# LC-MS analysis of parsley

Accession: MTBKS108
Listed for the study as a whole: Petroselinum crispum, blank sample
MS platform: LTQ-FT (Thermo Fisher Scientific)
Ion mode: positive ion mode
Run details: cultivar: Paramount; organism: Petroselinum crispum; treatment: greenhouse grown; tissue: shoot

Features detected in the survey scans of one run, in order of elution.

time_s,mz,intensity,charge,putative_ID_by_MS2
2137,457.2097,3.5e5,1,
2137,497.2024,1.5e5,1,
2139,492.2462,2.4e6,1,
2139,520.2783,2.0e5,1,
2139,513.1763,1.8e5,1,
2145,342.1757,2.5e5,1,
2161,611.1603,2.7e5,1,
2165,597.1811,2.3e5,1,
2179,418.2647,1.7e5,1,
2182,476.2691,5.3e6,1,
2182,398.2018,8.5e5,1,
2182,497.1993,4.5e5,1,
2182,459.2435,3.2e5,1,
2182,778.3705,2.2e5,1,
2182,297.1907,1.4e5,1,
2185,594.3332,4.0e5,1,
2187,463.1234,2.9e5,1,
2191,344.2275,1.2e6,1,
2192,327.2012,2.3e5,1,
2203,611.1598,1.6e6,1,
2203,641.1711,4.7e5,1,
2203,478.2283,1.7e5,1,
2209,536.2726,1.7e6,1,
2209,557.2026,1.8e5,1,
2211,817.2188,2.3e5,1,
2211,501.2363,1.3e5,-,
2215,344.1335,2.3e6,1,
2215,670.2340,5.3e5,1,
2215,550.3071,2.5e5,1,
2217,485.2228,3.3e5,1,
2228,641.1698,3.9e6,1,
2228,358.2068,1.0e6,1,
2228,487.1922,2.8e5,1,
2228,341.1806,1.4e5,1,
2239,346.1859,1.8e5,1,
2245,787.2078,6.2e5,1,
2247,638.3592,5.7e5,1,
2249,595.1644,6.1e6,1,
2255,462.2909,2.4e5,1,
2255,450.1970,2.0e5,1,
2264,541.2257,3.1e5,1,
2266,520.2953,3.2e6,1,
2266,480.2438,4.5e5,1,
2266,344.2278,2.1e5,1,
2266,503.2699,1.4e5,1,
2275,580.2992,1.0e6,1,
2278,538.2859,3.6e5,1,
2280,388.2537,1.7e6,1,
2280,371.2275,3.2e5,-,
2280,409.1835,1.5e5,1,
2282,420.1858,2.9e6,1,
2282,822.3379,1.3e6,1,
2289,758.2691,4.6e5,1,
2289,594.3336,1.8e5,1,
2291,831.2336,9.2e5,1,
2293,697.1599,2.2e6,1,
2293,356.1161,5.3e5,1,
2297,482.2596,3.0e5,1,
2299,727.2082,1.4e5,1,
2301,519.2433,6.4e5,1,
2301,387.2012,3.3e5,1,
2303,458.2594,3.0e5,1,
2303,441.2328,2.8e5,1,
2305,682.3854,2.8e5,1,
2312,344.1338,2.5e5,-,
2315,330.1943,3.1e5,1,
2319,402.2329,1.5e6,1,
2319,344.1339,2.8e5,1,
2319,385.2069,2.0e5,1,
2321,771.2134,3.0e5,1,
2321,727.1482,2.0e5,1,
2323,727.1696,5.3e6,1,
2323,506.3174,1.9e5,1,
2325,521.2019,3.2e5,1,
2325,556.2391,1.9e5,1,
2330,441.2330,3.2e5,1,
2330,406.2436,2.0e5,1,
2330,458.2596,1.7e5,1,
2332,624.3256,6.7e5,1,
2332,697.1614,3.0e5,1,
2338,564.3218,2.1e6,1,
2338,585.2522,2.0e5,1,
2341,801.2212,5.4e6,1,
2352,344.1734,1.5e5,1,
2354,346.1494,2.3e5,1,
2356,771.2123,3.9e5,1,
2356,333.1907,1.8e5,1,
2356,350.2172,1.8e5,1,
2357,432.2798,1.1e6,1,
2357,415.2536,1.5e5,1,
2359,388.2539,3.5e5,1,
2367,697.1599,1.7e6,1,
2375,387.2007,2.5e6,1,
2375,773.3958,1.3e5,1,
2377,414.2333,2.3e5,1,
2377,400.2176,1.7e5,1,
2379,480.2440,2.0e5,1,
2379,463.2174,1.9e5,1,
2385,727.1709,8.3e5,1,
2385,668.3520,3.2e5,1,
2386,321.1727,1.7e5,1,
2388,402.2517,1.9e5,1,
2390,374.2199,2.6e6,1,
2391,339.1833,2.3e5,1,
2393,467.1889,1.7e5,1,
2396,429.2329,2.6e5,1,
2398,446.2590,1.8e6,1,
2400,608.3480,1.6e6,1,
2404,524.2338,1.3e5,1,
2408,727.1710,5.0e5,-,
2410,389.2168,2.2e5,1,
2414,491.1911,1.4e5,1,
2416,482.2593,5.5e5,1,
2416,452.1915,1.5e5,1,
2423,476.3057,2.0e6,1,
2423,459.2798,2.5e5,1,
2431,388.1995,3.4e5,1,
2431,712.3779,2.5e5,1,
2437,432.2800,4.9e5,1,
2439,556.2388,2.7e5,1,
2439,522.2181,1.8e5,1,
2445,482.2594,4.0e5,1,
2445,440.2542,2.3e5,1,
2448,389.2166,8.0e5,1,
2448,783.1608,7.7e5,1,
2448,328.1964,3.0e5,1,
2454,363.1648,3.3e5,1,
2455,652.3744,8.9e5,1,
2459,418.2460,3.3e6,1,
2459,813.2083,4.5e5,1,
2459,432.1864,1.8e5,1,
2459,383.2095,1.7e5,1,
2459,446.2780,1.7e5,1,
2461,365.1988,3.9e5,1,
2462,473.2592,1.4e5,1,
2466,490.2854,8.4e5,1,
2468,419.2501,1.4e5,-,
2470,482.2595,1.7e5,1,
2472,813.1717,4.4e5,1,
2474,458.2593,4.4e5,1,
2475,430.1342,2.7e5,1,
2482,520.3322,1.2e6,1,
2482,440.2542,3.5e5,1,
2482,503.3061,1.8e5,1,
2484,413.1077,2.5e5,-,
2488,517.2280,1.4e5,1,
2490,358.2430,2.1e6,1,
2492,434.2018,5.9e5,1,
2492,341.2169,3.6e5,1,
2499,432.2255,9.4e5,1,
2501,480.2436,6.5e5,1,
2505,476.3061,6.2e5,1,
2507,458.2231,1.4e5,1,
2509,696.4008,5.3e5,1,
2516,681.1662,1.4e5,1,
2518,373.1129,1.6e5,1,
2522,462.2720,4.4e6,1,
2522,409.2251,3.9e5,1,
2522,483.2023,1.4e5,1,
2524,611.1605,6.0e5,1,C27H31O16+
2526,534.3119,4.7e5,1,
2532,482.2594,4.0e5,1,
2537,564.3585,7.1e5,1,
2543,372.2224,1.5e6,1,
2545,355.1961,1.7e5,1,
2545,478.2283,1.6e5,1,
2547,711.1769,1.5e5,1,
2549,599.1964,1.7e6,1,
2551,436.2177,3.4e5,1,
2553,502.2860,1.7e5,1,
2554,608.2187,1.5e5,1,
2556,344.1336,1.8e6,1,
2556,740.4277,1.5e5,1,
2558,670.2344,2.3e5,1,
2559,344.1162,1.9e5,1,
2561,476.2514,2.5e6,1,
2563,609.1450,4.8e5,1,
2563,441.2151,2.0e5,1,
2566,520.3328,4.2e5,1,
2568,402.2692,2.5e6,1,
2568,385.2431,4.1e5,1,
2571,522.2912,1.5e5,1,
2571,829.2184,1.4e5,1,
2577,506.2982,3.8e6,1,
2577,430.1343,3.5e5,1,
2577,453.2514,3.0e5,1,
2579,578.3384,3.0e5,1,
2586,608.3851,4.4e5,1,
2586,690.2392,3.8e5,1,
2586,484.2752,3.4e5,1,
2588,456.1799,1.3e5,1,
2590,549.2537,1.0e6,1,
2590,727.2080,1.9e5,1,
2592,480.2440,1.9e5,-,
2598,581.1501,1.4e5,1,
2602,690.2393,3.5e5,-,
2602,611.1607,2.3e5,1,C27H31O16+
2606,608.2185,5.0e5,1,
2606,522.2911,1.5e5,1,
2608,503.1906,1.7e6,1,
2608,538.2283,3.5e5,1,
2611,734.2294,1.5e5,1,
2613,344.2098,1.8e5,1,
2615,520.2779,1.8e6,1,
2617,485.2415,2.1e5,1,
2618,437.1785,1.5e5,1,
2620,416.2484,3.3e6,1,
2620,399.2225,3.8e5,1,
2620,564.3591,3.8e5,1,
2623,488.1763,4.9e5,1,
2623,471.1497,3.6e5,1,
2623,467.2852,1.9e5,1,
2625,550.3246,3.3e6,1,
2625,497.2778,3.6e5,1,
2630,652.4118,1.4e5,1,
2636,446.2951,4.2e6,1,
2636,429.2692,5.6e5,1,
2636,697.1977,4.0e5,1,
2636,467.2253,1.5e5,1,
2648,503.2483,8.1e5,1,
2650,371.2063,3.2e5,1,
2652,434.2020,1.7e5,1,
2654,499.1809,2.2e5,1,
2654,516.2074,1.6e5,1,
2657,374.1444,2.1e5,1,
2663,467.2849,4.9e5,1,
2664,564.3040,1.2e6,1,
2664,345.0829,1.4e5,1,
2666,581.1501,4.7e5,1,
2666,608.3853,3.4e5,1,
2670,594.3504,3.1e6,1,
2670,541.3041,1.9e5,1,
2672,404.1914,3.7e5,1,
2681,388.2357,1.2e6,1,
2683,353.1989,1.5e5,1,
2686,460.2745,3.0e6,1,
2686,443.2488,3.2e5,1,
2688,436.2179,2.2e5,1,
2690,694.2194,3.4e5,1,
2694,490.3213,4.9e6,1,
2694,473.2956,6.4e5,1,
2694,787.2085,5.0e5,1,
2694,817.2193,2.0e5,1,
2694,511.2518,1.4e5,1,
2696,680.1650,1.6e5,1,
2701,505.2636,3.2e6,1,
2701,373.2219,6.7e5,1,
2707,813.2088,3.1e5,1,
2709,638.3770,1.7e6,1,
2709,608.3305,9.6e5,1,
2710,652.4116,2.0e5,1,
2717,433.1127,5.1e5,1,
2717,847.2291,1.9e5,1,
2719,817.2180,5.2e5,1,
2719,781.2488,1.9e5,1,
2719,414.2333,1.5e5,-,
2720,567.1709,1.6e5,1,
2724,695.1449,9.0e5,1,C30H31O19+
2730,450.1970,3.3e5,1,
2730,467.2851,1.5e5,1,
2732,433.1705,4.9e5,1,
2734,430.1342,1.1e6,1,
2735,413.1079,4.7e5,1,
2735,845.2719,2.8e5,1,
2735,842.2361,1.9e5,1,
2735,681.2243,1.7e5,1,
2737,825.2094,2.3e5,1,
2737,325.1129,1.4e5,1,
2738,635.2552,2.0e5,1,
2738,497.1142,1.4e5,-,
2740,432.2619,3.0e6,1,
2740,697.1617,7.3e5,1,
2740,397.2253,3.6e5,1,
2740,900.2785,3.1e5,1,
2741,488.1758,3.0e6,1,
2741,667.1511,5.3e5,1,
2741,555.1560,2.2e5,1,
2741,348.1291,2.1e5,1,
2743,534.3480,2.9e6,1,
2743,471.1493,2.8e6,1,
2743,307.1022,1.4e6,1,
2743,504.3017,9.7e5,1,
2743,777.2458,3.8e5,1,
2743,941.2941,3.8e5,1,
2743,958.3198,3.8e5,1,
2743,517.3223,3.7e5,1,
2743,613.1980,3.2e5,1,
2743,883.2512,2.6e5,1,
2743,719.2038,2.5e5,1,
2743,325.1130,1.9e5,1,
2743,487.2753,1.7e5,1,
2743,289.0918,1.5e5,1,
2745,682.4048,3.8e5,1,
2749,652.3575,7.3e5,1,
2749,1035.2999,5.1e5,1,
2749,977.2580,2.0e5,1,
2756,565.1416,6.8e5,1,
2758,565.1540,2.7e7,1,
2764,433.1709,3.0e5,1,
2770,1129.3028,2.1e6,1,
2778,726.4309,2.3e5,1,
2781,993.2888,1.4e5,1,
2782,696.3838,5.8e5,1,
2786,429.1393,4.6e5,1,
2786,446.1660,4.2e5,1,
2787,578.3742,2.0e6,1,
2787,561.3488,2.2e5,1,
2791,1159.3155,3.4e5,1,
2791,497.2183,1.4e5,1,
2793,476.2877,7.0e6,1,
2793,441.2516,5.8e5,1,
2795,548.3284,2.8e5,1,
2797,1189.3272,7.7e5,1,
2797,449.1082,1.9e5,1,
2807,488.1765,1.9e5,1,
2811,667.1498,1.4e6,1,
2815,697.1620,1.9e5,1,
2817,740.4103,2.9e5,1,
2821,1189.3251,1.6e6,1,
2821,595.1507,2.7e5,1,
2822,595.1646,1.2e7,1,
2827,622.4005,1.7e6,1,
2829,605.3753,1.5e5,1,
2835,565.1556,4.7e5,1,
2837,520.3139,6.5e6,1,
2837,485.2779,7.0e5,1,
2837,373.2223,2.0e5,1,
2837,597.1819,1.8e5,1,
2837,592.3547,1.8e5,1,
2837,541.2447,1.4e5,1,
2839,438.2336,3.2e5,1,
2846,784.4370,1.4e5,1,
2850,651.1541,7.1e6,1,
2850,1301.3070,2.0e5,1,
2860,697.1615,2.1e5,1,
2865,666.4269,6.5e5,1,
2865,900.3785,1.4e5,1,
2872,433.1124,1.8e6,1,
2872,865.2197,1.4e5,1,
2874,434.2023,1.6e5,1,
2875,564.3399,7.1e6,1,
2875,585.2708,2.1e5,1,
2877,529.3041,7.0e5,1,
2877,679.2982,2.3e5,1,
2883,653.1707,4.5e5,-,
2889,1301.3095,1.4e6,1,
2895,652.1752,1.8e5,-,
2896,652.1408,7.4e5,1,
2898,651.1158,8.7e5,1,
2898,710.4563,1.9e5,1,
2900,651.1539,6.9e7,1,
2902,651.1364,1.4e6,-,
2902,646.2435,1.5e5,1,
2902,656.1366,1.4e5,-,
2907,490.1929,2.0e5,1,
2912,463.1244,1.5e5,1,
2914,608.3670,5.0e6,1,
2914,573.3315,4.1e5,1,
2915,598.2297,2.6e5,-,
2923,548.2347,1.4e5,1,
2929,1331.3186,4.4e5,1,
2936,681.1836,1.6e5,-,
2936,463.1241,1.5e5,1,
2938,434.2026,2.2e5,1,
2942,627.3239,1.9e5,1,
2946,652.3926,3.4e6,1,
2946,617.3575,3.9e5,1,
2954,681.1647,2.7e7,1,
2959,1361.3292,1.1e6,1,
2962,551.1406,1.7e5,1,
2966,679.2968,2.9e6,1,
2966,446.1659,1.0e6,1,
2966,429.1395,4.5e5,1,
2966,411.1290,1.6e5,1,
2968,1109.3016,1.8e5,1,
2976,696.4185,2.5e6,1,
2979,651.1548,1.9e6,-,
2989,737.1542,7.7e6,1,
2991,737.1313,1.9e5,1,
2997,459.2227,2.2e5,1,
3000,665.2081,5.9e5,1,
3002,740.4452,1.0e6,1,
3002,652.1593,5.1e5,-,
3005,823.2302,1.3e5,1,
3012,466.2648,3.1e5,1,
3016,713.3233,3.3e5,1,
3017,609.1816,2.8e5,1,C28H33O15+
3029,784.4726,3.7e5,1,
3033,519.1121,1.3e7,1,
3035,1037.2205,6.4e5,1,
3041,767.1667,3.6e5,1,
3049,466.2647,1.3e5,1,
3065,737.1927,3.2e5,1,
3068,1067.2310,1.5e5,1,
3070,549.1227,7.0e6,1,
3072,679.1871,1.7e5,1,
3072,654.2972,1.6e5,1,
3076,677.2819,2.7e5,1,
3088,1097.2421,3.0e5,1,
3091,549.1603,1.4e5,1,
